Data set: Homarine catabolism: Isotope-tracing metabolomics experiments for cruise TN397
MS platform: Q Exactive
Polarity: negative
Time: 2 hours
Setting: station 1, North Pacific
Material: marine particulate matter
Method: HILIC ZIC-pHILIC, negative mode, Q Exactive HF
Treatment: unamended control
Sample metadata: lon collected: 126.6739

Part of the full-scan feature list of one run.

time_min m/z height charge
24.60 89.0232 2.0e5 -
24.60 91.0209 1.7e5 -
24.60 137.0458 1.7e5 -
24.60 90.0184 8.7e4 -
24.60 123.0077 6.1e4 -
24.60 214.0806 4.8e4 -
24.62 87.0440 2.8e5 -
24.62 100.0393 2.7e5 -
24.62 68.0242 6.2e4 -
24.62 66.0165 5.6e4 -
24.63 71.0126 1.9e5 -
24.63 102.0549 1.3e5 -
24.63 80.0129 6.9e4 -
24.63 128.0091 6.8e4 -
24.63 138.9134 5.7e4 -
24.63 115.0057 4.7e4 -
24.65 117.0181 1.4e5 -
24.65 61.0271 8.4e4 -
24.66 218.0680 4.6e4 -
24.68 83.0001 8.7e4 -
24.68 228.0697 5.8e4 -
24.68 207.0520 5.7e4 -
24.68 148.0143 4.6e4 -
24.69 61.0006 5.0e5 -
24.69 103.0025 6.6e4 -
24.69 227.0574 6.0e4 -
24.72 110.0352 5.8e5 -
24.72 72.9919 5.7e5 -
24.72 102.0185 2.4e5 -
24.72 159.0302 7.7e4 -
24.72 61.0366 6.6e4 -
24.72 192.0773 5.7e4 -
24.72 195.0519 5.3e4 -
24.74 100.0029 3.9e5 -
24.74 149.0460 2.6e5 -
24.74 161.0461 2.4e5 -
24.74 79.0289 1.3e5 -
24.74 78.9177 1.3e5 -
24.74 139.0139 1.3e5 -
24.74 153.0409 6.6e4 -
24.74 164.0821 6.4e4 -
24.74 82.0161 5.0e4 -
24.74 206.0680 4.9e4 -
24.75 121.0396 5.9e5 -
24.75 124.0505 5.3e5 1
24.75 119.0240 5.0e5 -
24.75 94.0287 3.7e5 -
24.75 110.0236 3.3e5 -
24.75 94.0035 2.9e5 -
24.75 112.0029 2.0e5 -
24.75 165.0409 1.4e5 -
24.75 91.0389 1.0e5 -
24.75 130.0136 9.9e4 -
24.75 93.0447 7.8e4 -
24.75 80.0129 6.9e4 -
24.75 186.0778 6.2e4 -
24.75 127.0390 5.8e4 -
24.75 219.0884 5.2e4 -
24.75 112.0267 5.1e4 -
24.75 151.0252 5.0e4 -
24.75 157.0246 4.7e4 -
24.77 87.0076 4.9e5 -
24.77 114.0186 4.9e5 -
24.77 72.0079 4.0e5 -
24.77 101.0233 2.8e5 -
24.77 129.0295 2.8e5 -
24.77 80.0004 9.0e4 -
24.77 117.0032 5.8e4 -
24.78 109.0032 1.2e5 -
24.80 103.0389 8.4e4 -
24.80 97.0112 4.9e4 -
24.81 110.0353 5.6e5 -
24.81 112.0141 1.3e5 -
24.81 124.0393 9.3e4 -
24.81 140.0344 9.3e4 -
24.81 96.0317 8.3e4 -
24.81 109.0226 5.7e4 -
24.81 183.0406 4.7e4 -
24.83 124.0142 1.1e5 -
24.83 143.0704 6.1e4 -
24.85 87.0188 2.6e5 -
24.85 117.0294 7.2e4 -
24.86 105.0447 5.4e5 -
24.86 61.0175 2.7e5 -
24.86 115.0138 1.9e5 -
24.86 85.0395 1.9e5 -
24.86 103.0137 8.4e4 -
24.88 132.0557 5.8e5 -
24.88 114.0185 5.0e5 -
24.88 124.0506 4.7e5 -
24.88 93.0334 3.0e5 -
24.88 130.0400 2.8e5 -
24.88 169.0611 8.2e4 -
24.88 214.0808 7.9e4 -
24.88 106.0161 5.9e4 -
24.88 235.0834 5.3e4 -
24.88 158.0464 4.8e4 -
24.89 121.0396 6.1e5 -
24.89 81.0446 5.7e5 -
24.89 152.0457 4.5e5 -
24.89 170.0563 1.0e5 -
24.89 96.0443 7.5e4 -
24.89 112.0223 6.0e4 -
24.89 174.0302 4.9e4 -
24.89 192.0409 4.7e4 -
24.91 223.0834 5.8e4 -
24.92 129.0296 2.6e5 -
24.92 141.0006 9.2e4 -
24.92 75.0188 6.1e4 -
24.92 115.0291 6.0e4 -
24.94 129.0547 1.2e5 -
24.94 93.0002 6.3e4 -
24.94 159.0402 5.6e4 -
24.95 101.0345 2.9e5 -
24.95 88.0392 9.8e4 -
24.95 68.0242 5.6e4 -
24.95 228.0698 4.9e4 -
24.97 157.0113 5.2e4 -
